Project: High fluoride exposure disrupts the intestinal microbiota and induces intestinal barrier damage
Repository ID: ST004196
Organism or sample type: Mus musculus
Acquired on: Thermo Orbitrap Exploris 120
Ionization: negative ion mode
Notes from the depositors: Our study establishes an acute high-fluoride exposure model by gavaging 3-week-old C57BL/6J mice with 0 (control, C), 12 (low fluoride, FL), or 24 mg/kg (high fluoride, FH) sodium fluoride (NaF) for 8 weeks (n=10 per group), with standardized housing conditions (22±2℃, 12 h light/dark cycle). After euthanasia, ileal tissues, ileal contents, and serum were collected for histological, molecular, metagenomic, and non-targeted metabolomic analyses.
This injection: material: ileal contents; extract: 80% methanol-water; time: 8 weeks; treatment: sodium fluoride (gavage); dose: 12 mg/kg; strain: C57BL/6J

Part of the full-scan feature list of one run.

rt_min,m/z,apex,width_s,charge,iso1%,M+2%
4.14,419.242,5.0e5,2,-,-,-
4.14,977.576,4.2e5,1,-,-,-
4.14,465.247,4.1e5,2,-,-,-
4.15,533.322,1.1e6,2,1,37,-
4.15,525.302,9.2e5,7,-,-,-
4.15,467.210,1.8e6,3,-,-,-
4.15,413.891,1.6e6,3,-,-,-
4.15,422.637,1.2e6,2,2,49,-
4.15,237.113,9.3e5,2,-,-,-
4.15,678.337,5.7e5,3,-,-,-
4.15,566.277,5.2e5,6,-,-,-
4.15,409.222,5.1e5,3,-,-,-
4.16,207.050,1.6e6,39,-,-,-
4.16,570.336,1.3e6,2,-,-,-
4.16,507.107,1.1e6,2,-,-,-
4.16,335.170,6.9e5,2,-,-,-
4.16,341.105,5.6e5,2,-,-,-
4.16,486.270,5.5e5,2,-,-,-
4.16,415.888,1.5e6,3,-,-,-
4.16,112.985,7.9e5,7,-,-,-
4.16,524.269,5.5e5,6,-,-,-
4.17,417.885,4.5e5,2,-,-,-
4.17,199.804,1.7e6,7,-,-,-
4.17,936.549,1.3e6,4,-,-,-
4.17,364.179,9.1e5,3,-,-,-
4.17,583.311,8.7e5,3,-,-,-
4.17,503.230,5.7e5,4,-,-,-
4.17,367.175,5.2e5,3,-,-,-
4.17,496.297,4.4e5,3,-,-,-
4.18,938.564,2.3e6,3,1,52,23
4.18,572.325,1.3e6,4,-,-,-
4.18,208.991,1.0e6,6,-,-,-
4.18,590.245,9.5e5,4,-,-,-
4.18,305.124,6.7e5,7,-,-,-
4.18,327.217,4.2e5,4,-,-,-
4.18,228.009,4.1e5,4,-,-,-
4.18,201.801,4.0e5,4,-,-,-
4.18,544.257,2.9e6,4,-,-,-
4.18,507.749,1.4e6,5,-,-,-
4.18,414.231,6.3e5,2,-,-,-
4.18,533.277,5.5e5,7,-,-,-
4.18,416.210,4.9e5,3,-,-,-
4.19,592.224,3.1e6,15,-,-,-
4.19,458.275,2.6e6,3,1,27,-
4.19,405.158,1.3e6,3,-,-,-
4.19,459.251,9.6e5,4,-,-,-
4.19,486.252,7.5e5,3,-,-,-
4.19,542.280,4.0e5,2,-,-,-
4.19,448.236,2.2e6,3,1,28,-
4.19,526.283,1.3e6,4,1,36,-
4.19,444.259,1.1e6,3,-,-,-
4.19,561.280,1.0e6,3,-,-,-
4.19,255.066,9.5e5,2,-,-,-
4.19,201.113,9.8e5,3,-,-,-
4.19,508.251,7.6e5,4,-,-,-
4.19,231.931,5.4e5,3,-,-,-
4.19,485.220,4.3e5,3,-,-,-
4.19,542.762,4.3e5,3,-,-,-
4.20,487.235,1.4e6,4,-,-,-
4.20,129.019,5.1e5,7,-,-,-
4.20,425.281,4.0e5,3,-,-,-
4.20,639.298,2.1e6,4,1,42,-
4.20,457.225,2.1e6,4,1,32,-
4.20,517.315,1.4e6,1,1,50,-
4.20,400.196,1.2e6,2,-,-,-
4.20,540.299,1.1e6,2,-,-,-
4.20,421.259,1.1e6,3,1,36,-
4.20,774.864,9.3e5,2,-,-,-
4.20,367.212,5.7e5,7,-,-,-
4.20,555.778,5.0e5,1,-,-,-
4.20,119.035,4.0e5,4,-,-,-
4.21,543.264,2.5e6,3,2,43,-
4.21,481.316,1.5e6,2,-,-,-
4.21,616.222,8.8e5,4,-,-,-
4.21,537.778,7.6e5,2,-,-,-
4.21,236.096,7.5e5,4,-,-,-
4.21,74.155,6.4e5,3,-,-,-
4.21,225.061,6.1e5,8,-,-,-
4.21,283.060,4.1e5,2,-,-,-
4.21,287.611,2.7e6,19,-,-,-
4.21,391.189,2.4e6,3,1,26,-
4.21,615.338,1.1e6,2,-,-,-
4.21,462.052,7.4e5,4,-,-,-
4.21,288.619,6.8e5,4,-,-,-
4.21,512.307,6.3e5,1,-,-,-
4.21,963.596,6.2e5,3,-,-,-
4.21,488.239,5.2e5,2,-,-,-
4.22,467.264,1.8e6,5,-,-,-
4.22,373.149,1.3e6,1,-,-,-
4.22,482.257,6.2e5,9,-,-,-
4.22,506.741,5.1e5,3,-,-,-
4.22,134.894,2.0e6,7,-,-,-
4.22,588.229,7.4e5,2,-,-,-
4.23,561.308,2.3e6,3,-,-,-
4.23,559.295,1.8e6,6,-,-,-
4.23,260.108,1.2e6,1,-,-,-
4.23,353.032,1.5e6,3,-,-,-
4.23,128.822,9.5e5,2,-,-,-
4.24,208.495,1.6e6,12,-,-,-
4.24,936.548,2.2e6,7,-,-,-
